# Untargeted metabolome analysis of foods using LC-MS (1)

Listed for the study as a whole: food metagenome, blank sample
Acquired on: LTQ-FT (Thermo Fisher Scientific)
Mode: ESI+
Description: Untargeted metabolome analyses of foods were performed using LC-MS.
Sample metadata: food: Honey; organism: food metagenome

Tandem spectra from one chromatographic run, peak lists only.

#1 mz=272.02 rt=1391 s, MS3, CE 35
81.7328 | 10%
109.0667 | 6%
128.1936 | 5%
138.2308 | 9%
141.7986 | 12%
175.3001 | 19%
180.7241 | 15%
182.0142 | 16%
193.9385 | 34%
216.2511 | 8%
223.9328 | 12%
226.1771 | 7%
236.0440 | 43%
241.2224 | 8%
242.2087 | 63%
243.8100 | 54%
254.0017 | 100%

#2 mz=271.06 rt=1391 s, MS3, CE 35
96.9299 | 12%
100.9175 | 14%
106.9677 | 7%
122.7852 | 28%
127.0126 | 36%
145.0725 | 10%
146.9480 | 9%
148.9857 | 5%
160.3055 | 4%
165.0131 | 20%
168.7972 | 44%
173.0182 | 9%
176.9628 | 5%
190.9746 | 12%
204.9761 | 23%
207.1848 | 4%
209.2086 | 8%
210.9983 | 21%
215.1957 | 11%
216.8510 | 9%
222.8512 | 63%
223.4750 | 9%
225.1873 | 26%
235.1232 | 25%
241.2333 | 29%
241.8441 | 4%
243.0151 | 70%
253.1858 | 100%

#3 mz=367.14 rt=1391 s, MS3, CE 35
277.0373 | 17%
301.0488 | 7%
307.0840 | 9%
319.0763 | 8%
331.0714 | 8%
336.9335 | 14%
349.0855 | 100%

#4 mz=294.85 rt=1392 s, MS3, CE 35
234.9453 | 4%
258.7901 | 33%
264.9653 | 52%
276.9682 | 100%

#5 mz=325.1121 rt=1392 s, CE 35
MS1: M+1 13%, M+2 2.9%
126.9792 | 4%
144.9240 | 8%
162.8682 | 15%
222.8092 | 3%
246.9878 | 4%
252.9800 | 11%
258.7473 | 18%
268.1747 | 8%
269.2619 | 5%
270.9583 | 34%
288.3185 | 29%
289.0291 | 100%
307.0137 | 18%

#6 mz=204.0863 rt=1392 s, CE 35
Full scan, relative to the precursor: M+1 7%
83.9760 | 3%
95.9515 | 17%
113.9632 | 52%
125.9479 | 23%
137.9373 | 21%
144.0062 | 11%
144.9902 | 5%
150.0805 | 7%
155.9405 | 18%
167.9265 | 100%
186.0061 | 47%

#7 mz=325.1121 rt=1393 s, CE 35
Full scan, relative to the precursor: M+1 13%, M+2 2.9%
162.9417 | 6%
253.8640 | 8%
260.1335 | 6%
269.2795 | 14%
271.9361 | 21%
289.8413 | 100%
308.0798 | 20%

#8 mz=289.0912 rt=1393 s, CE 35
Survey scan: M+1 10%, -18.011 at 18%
96.9116 | 4%
126.9841 | 34%
144.9545 | 14%
162.8981 | 11%
168.9206 | 4%
183.0696 | 4%
199.0172 | 7%
207.2117 | 3%
211.0646 | 12%
213.0402 | 3%
222.9896 | 11%
225.1167 | 5%
235.1242 | 4%
241.1371 | 3%
243.1140 | 4%
247.0361 | 4%
253.0502 | 33%
260.9764 | 7%
270.9872 | 100%
279.9067 | 18%

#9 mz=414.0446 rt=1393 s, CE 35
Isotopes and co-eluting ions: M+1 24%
294.1041 | 15%
324.0008 | 100%
387.4192 | 3%
395.9608 | 24%

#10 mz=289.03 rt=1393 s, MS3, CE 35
127.0362 | 15%
128.6011 | 6%
141.0751 | 9%
144.9622 | 15%
163.0692 | 20%
170.7470 | 8%
181.1127 | 11%
185.0972 | 3%
187.0649 | 3%
198.7890 | 5%
210.8535 | 14%
222.9224 | 32%
228.8691 | 4%
243.1869 | 11%
253.0738 | 50%
261.0474 | 9%
271.0550 | 100%

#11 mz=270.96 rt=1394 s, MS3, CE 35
97.0560 | 35%
106.7985 | 4%
108.9613 | 5%
111.1019 | 6%
114.9500 | 6%
126.8970 | 53%
128.8301 | 24%
130.7906 | 4%
140.8533 | 4%
142.8684 | 16%
145.0949 | 6%
151.0539 | 3%
160.8593 | 9%
164.9361 | 4%
167.2571 | 7%
177.0708 | 7%
181.0499 | 27%
183.1764 | 6%
189.0089 | 20%
193.0089 | 16%
205.2018 | 7%
207.1078 | 6%
211.0664 | 32%
213.2338 | 18%
217.1535 | 23%
225.2947 | 13%
227.0774 | 5%
235.0239 | 12%
241.1703 | 42%
242.4779 | 13%
252.9479 | 100%
260.9607 | 14%

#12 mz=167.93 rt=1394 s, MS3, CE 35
110.0191 | 100%
122.0971 | 8%
125.9868 | 64%
127.0015 | 6%
137.8636 | 9%
150.0776 | 39%

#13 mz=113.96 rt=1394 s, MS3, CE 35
95.9491 | 100%

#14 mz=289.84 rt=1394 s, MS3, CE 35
127.1391 | 21%
145.1447 | 36%
182.1296 | 21%
186.2722 | 46%
190.1325 | 26%
198.9615 | 48%
210.9922 | 29%
212.0229 | 24%
254.1241 | 100%
272.0882 | 75%

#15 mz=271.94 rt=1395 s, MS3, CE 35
98.1091 | 7%
126.6868 | 18%
128.0039 | 12%
142.9333 | 6%
143.8098 | 4%
144.9900 | 6%
145.9992 | 12%
177.2980 | 27%
179.9274 | 25%
182.0387 | 25%
196.5779 | 25%
206.1116 | 12%
206.9678 | 12%
225.8345 | 10%
235.9656 | 61%
241.1434 | 5%
242.1000 | 100%
254.0518 | 78%

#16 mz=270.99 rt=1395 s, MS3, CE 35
112.8439 | 10%
124.9221 | 10%
127.0293 | 25%
139.2479 | 5%
149.1058 | 9%
162.8477 | 3%
167.2793 | 9%
169.0541 | 7%
179.1417 | 20%
183.0770 | 9%
184.9661 | 10%
198.8495 | 39%
204.0213 | 6%
207.1549 | 9%
211.2866 | 3%
216.8522 | 33%
223.0789 | 17%
224.6841 | 10%
227.3682 | 7%
229.1042 | 8%
235.2440 | 31%
238.0306 | 17%
243.0685 | 34%
253.0453 | 100%

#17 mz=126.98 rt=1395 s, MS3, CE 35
80.6577 | 10%
99.0378 | 27%
108.9866 | 100%

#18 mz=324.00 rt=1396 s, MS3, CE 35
185.9520 | 11%
203.7750 | 6%
215.8323 | 4%
227.7596 | 7%
234.0332 | 96%
240.0846 | 5%
252.0440 | 9%
257.6418 | 15%
269.9799 | 25%
287.9803 | 100%
305.9275 | 81%

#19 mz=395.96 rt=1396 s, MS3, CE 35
232.2085 | 83%
234.3244 | 44%
236.2174 | 41%
244.0110 | 62%
274.9775 | 82%
284.4162 | 94%
306.2573 | 37%
345.1981 | 29%
368.0524 | 100%
378.0648 | 85%

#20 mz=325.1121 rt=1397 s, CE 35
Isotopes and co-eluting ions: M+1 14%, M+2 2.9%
126.9152 | 4%
144.9550 | 6%
162.9019 | 12%
222.8507 | 3%
253.0195 | 8%
258.2323 | 5%
258.8940 | 14%
268.1982 | 5%
269.1526 | 3%
270.9583 | 26%
288.1576 | 11%
288.8696 | 100%
307.0572 | 15%

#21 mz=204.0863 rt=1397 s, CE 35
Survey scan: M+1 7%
95.9372 | 15%
113.8846 | 52%
125.8890 | 29%
126.9308 | 3%
137.9239 | 28%
143.9376 | 15%
144.9484 | 4%
150.0042 | 7%
156.0498 | 22%
167.9279 | 100%
186.0248 | 42%

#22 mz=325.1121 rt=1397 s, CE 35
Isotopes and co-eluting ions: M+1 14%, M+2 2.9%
126.9381 | 3%
145.8460 | 5%
162.8787 | 6%
163.9500 | 4%
223.9303 | 4%
253.8305 | 7%
260.1347 | 4%
272.0812 | 23%
289.2313 | 21%
289.9092 | 100%
308.1595 | 21%

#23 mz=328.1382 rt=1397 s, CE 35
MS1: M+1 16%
292.1739 | 7%
310.2015 | 100%

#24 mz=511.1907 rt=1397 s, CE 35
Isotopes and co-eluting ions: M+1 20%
331.2860 | 7%
475.2039 | 6%
493.2074 | 100%

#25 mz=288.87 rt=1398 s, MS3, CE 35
101.6122 | 10%
127.0236 | 4%
141.0586 | 11%
144.8205 | 17%
181.0937 | 5%
199.0324 | 4%
201.4134 | 5%
210.9017 | 10%
217.1620 | 8%
226.9771 | 8%
243.1192 | 3%
253.1289 | 100%
259.1933 | 20%
261.1930 | 11%
271.0741 | 69%

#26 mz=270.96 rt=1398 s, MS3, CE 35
126.8003 | 45%
140.9181 | 17%
145.0886 | 16%
179.1722 | 5%
180.7757 | 13%
189.1040 | 20%
192.8472 | 29%
197.0909 | 24%
213.1344 | 5%
235.1725 | 62%
241.1682 | 34%
253.0548 | 100%

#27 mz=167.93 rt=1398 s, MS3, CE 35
97.9835 | 4%
109.9575 | 100%
122.0488 | 8%
124.1099 | 5%
125.9846 | 80%
126.9985 | 13%
137.9539 | 22%
140.0774 | 6%
150.0141 | 50%

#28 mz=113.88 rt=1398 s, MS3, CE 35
95.9546 | 100%

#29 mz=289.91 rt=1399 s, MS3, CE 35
134.0730 | 100%
164.1960 | 28%
226.2407 | 54%
230.2515 | 22%
242.0413 | 56%
253.7447 | 28%

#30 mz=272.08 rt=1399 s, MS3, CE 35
97.0254 | 9%
110.0355 | 12%
128.0626 | 63%
178.0976 | 11%
179.7874 | 6%
194.1283 | 11%
222.8262 | 5%
242.2156 | 100%
254.0892 | 62%

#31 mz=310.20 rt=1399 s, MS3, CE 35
119.9720 | 5%
166.0764 | 20%
178.0704 | 7%
264.1188 | 22%
282.0823 | 15%
292.1672 | 100%

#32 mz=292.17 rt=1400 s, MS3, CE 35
100.7459 | 6%
119.9228 | 68%
127.0380 | 6%
146.0678 | 4%
166.0784 | 12%
192.0973 | 100%
208.1268 | 5%
226.1332 | 4%
227.9712 | 9%
231.7749 | 5%
244.0394 | 7%
246.1398 | 17%
264.2241 | 33%
274.0924 | 55%

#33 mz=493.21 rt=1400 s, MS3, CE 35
292.0991 | 3%
331.1772 | 100%
373.2567 | 12%
403.3403 | 4%
420.2731 | 3%
445.1696 | 3%
457.2664 | 9%
475.2508 | 23%

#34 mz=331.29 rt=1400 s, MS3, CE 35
154.1039 | 20%
183.0605 | 56%
207.3925 | 49%
212.9517 | 31%
215.3288 | 65%
229.3456 | 100%
242.9008 | 25%
249.0849 | 42%
257.1851 | 62%
285.2528 | 64%
303.1982 | 19%
313.2670 | 91%
314.0671 | 15%

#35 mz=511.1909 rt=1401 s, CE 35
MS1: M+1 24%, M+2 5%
331.3096 | 4%
475.3231 | 5%
493.2668 | 100%

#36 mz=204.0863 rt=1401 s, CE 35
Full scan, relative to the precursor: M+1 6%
95.9671 | 12%
113.9224 | 58%
125.9167 | 27%
126.9458 | 3%
137.9695 | 27%
143.9964 | 13%
145.0231 | 5%
150.0189 | 7%
156.0049 | 18%
167.9315 | 100%
186.0925 | 51%

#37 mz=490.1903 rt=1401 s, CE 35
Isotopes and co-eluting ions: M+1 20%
310.2024 | 11%
454.2324 | 4%
472.2063 | 100%

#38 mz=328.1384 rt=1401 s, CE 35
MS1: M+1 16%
292.1036 | 7%
310.1375 | 100%

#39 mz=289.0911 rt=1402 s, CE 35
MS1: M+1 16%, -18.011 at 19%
98.9671 | 5%
126.8869 | 40%
144.9663 | 14%
162.8991 | 6%
168.9648 | 8%
177.0584 | 4%
181.0639 | 8%
191.0130 | 5%
198.9696 | 9%
199.8279 | 4%
211.0734 | 10%
217.1028 | 4%
222.9570 | 13%
225.0850 | 6%
229.1702 | 7%
235.0397 | 7%
241.0518 | 12%
243.0242 | 13%
253.0342 | 55%
259.1508 | 5%
260.7418 | 5%
271.0532 | 100%
280.1222 | 14%

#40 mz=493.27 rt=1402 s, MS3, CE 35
292.2012 | 4%
331.2439 | 100%
373.2248 | 11%
420.2669 | 3%
445.0884 | 7%
457.2365 | 7%
475.3333 | 18%
